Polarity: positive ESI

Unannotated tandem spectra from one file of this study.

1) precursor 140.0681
131.953[753], 130.982[4121], 121.907[762], 116.972[4651], 116.965[5938], 115.970[1362], 98.956[1769], 80.945[4905], 79.949[991], 70.942[3108], 65.970[829], 63.943[934], 57.935[10000], 55.964[773], 55.946[5078], 54.947[3269]

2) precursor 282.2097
196.044[3975], 196.010[2358], 195.913[371], 195.103[373], 195.087[1608], 193.930[1135], 165.131[10000], 145.024[314]

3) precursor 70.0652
70.065[10000], 68.049[169]

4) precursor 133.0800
133.081[7246], 121.880[595], 92.900[493], 91.058[10000], 90.055[6899], 70.025[4104]

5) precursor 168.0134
144.997[6626], 130.982[10000], 116.966[2837], 112.971[410], 98.955[380], 80.945[848]

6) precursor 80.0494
80.049[1711], 62.089[10000], 61.092[2913], 60.075[811], 58.070[526]

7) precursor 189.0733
189.073[10000], 130.086[298], 121.972[460], 84.081[367], 55.935[259]

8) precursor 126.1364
81.134[10000], 80.131[4822], 70.293[601], 63.102[573]

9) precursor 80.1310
69.993[454], 63.092[1511], 62.089[10000], 61.092[2626], 60.075[805], 58.070[531]

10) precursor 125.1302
116.966[523], 115.999[339], 107.036[492], 98.031[4043], 89.025[907], 84.962[10000], 80.945[494], 56.965[804]

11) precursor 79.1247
79.125[562], 70.067[501], 62.098[10000], 62.089[1859], 61.092[1359]

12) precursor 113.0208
108.959[495], 95.013[443], 91.058[8872], 90.948[3672], 73.047[9087], 72.937[10000], 71.940[1949], 71.929[4858], 70.029[618], 69.937[517]

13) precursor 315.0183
242.998[5591], 215.003[5146], 195.997[750], 195.088[1718], 194.960[906], 188.988[10000], 170.977[6172], 142.982[4443]

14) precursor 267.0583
267.059[10000], 213.923[1504], 212.977[1035], 207.007[461], 196.170[105], 195.997[2668], 195.930[289], 195.912[1526], 195.175[282], 195.138[109], 195.087[1710], 195.038[136], 194.967[261], 194.939[153], 194.118[1964], 194.100[784], 193.990[871], 193.931[782], 188.997[632], 170.987[83], 93.037[479], 77.042[1090], 75.026[441], 69.943[192], 61.011[293], 59.032[1063]

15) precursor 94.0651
94.065[10000], 67.054[51]

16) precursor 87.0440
87.044[10000], 71.049[665], 70.065[8135], 70.023[2698], 69.070[2261]

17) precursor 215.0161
215.016[10000], 204.214[236], 195.997[1415], 195.912[851], 195.087[1287], 194.941[4924], 194.118[739], 190.985[756], 180.068[162], 172.974[226], 170.081[219], 142.050[267], 111.044[151], 69.937[2200], 69.070[235], 66.965[282]

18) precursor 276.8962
253.219[1925], 213.923[3269], 195.996[1985], 195.912[10000], 193.989[2157], 174.013[1733], 93.982[1874]

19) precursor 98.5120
90.948[911], 80.945[1569], 72.937[3777], 70.020[651], 57.935[4172], 56.942[10000], 55.935[1315]

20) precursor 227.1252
227.125[10000], 212.951[76], 195.995[370], 195.912[99], 195.087[622], 194.941[1787], 194.118[176], 181.993[565], 165.791[72], 138.178[71], 113.051[60], 90.976[57], 80.041[71], 69.070[58], 62.980[66], 53.900[61]

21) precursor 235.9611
235.959[1185], 231.933[1121], 213.923[10000], 203.938[901], 201.923[740], 196.170[756], 195.997[4680], 195.912[4077], 195.102[917], 195.087[6748], 194.940[967], 194.118[3228], 193.991[1222], 189.956[713], 183.913[798], 169.932[2389], 69.948[943], 66.943[637], 57.070[844], 55.935[3123], 55.026[660]

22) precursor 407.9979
397.281[654], 325.994[884], 307.983[1442], 213.923[2449], 207.967[10000], 195.998[4880], 195.913[3210], 195.176[701], 195.138[963], 195.103[1274], 194.941[861], 194.118[4329], 193.990[1250], 162.141[594], 145.966[1125], 83.100[658], 55.907[823]

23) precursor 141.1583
131.974[1545], 117.945[675], 116.972[499], 113.964[10000], 112.966[414], 99.935[304], 97.969[717], 96.972[1278], 90.948[578], 72.937[909], 59.976[748], 56.943[3914], 55.945[378], 53.951[4316]

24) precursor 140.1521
116.966[10000], 111.968[409], 98.955[340], 95.899[2334], 87.099[2366], 86.077[2340], 80.945[3857], 75.925[345], 74.097[348], 69.911[919]

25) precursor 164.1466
137.059[1278], 135.945[1187], 118.943[1687], 105.935[2568], 90.948[1721], 55.935[10000]

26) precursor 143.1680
124.930[334], 121.966[447], 120.965[387], 117.980[4805], 116.972[10000], 102.956[373], 75.946[429], 59.958[385], 58.943[366], 57.935[395], 57.050[354]

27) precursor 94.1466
67.054[6132], 62.089[5035], 61.082[4996], 53.939[10000]

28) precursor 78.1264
78.126[10000], 73.039[745], 71.292[819], 70.091[3022], 69.864[5498], 50.477[731]

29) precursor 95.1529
70.051[1426], 70.028[919], 62.089[10000]

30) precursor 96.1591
79.041[909], 69.034[342], 68.013[1004], 55.935[10000]
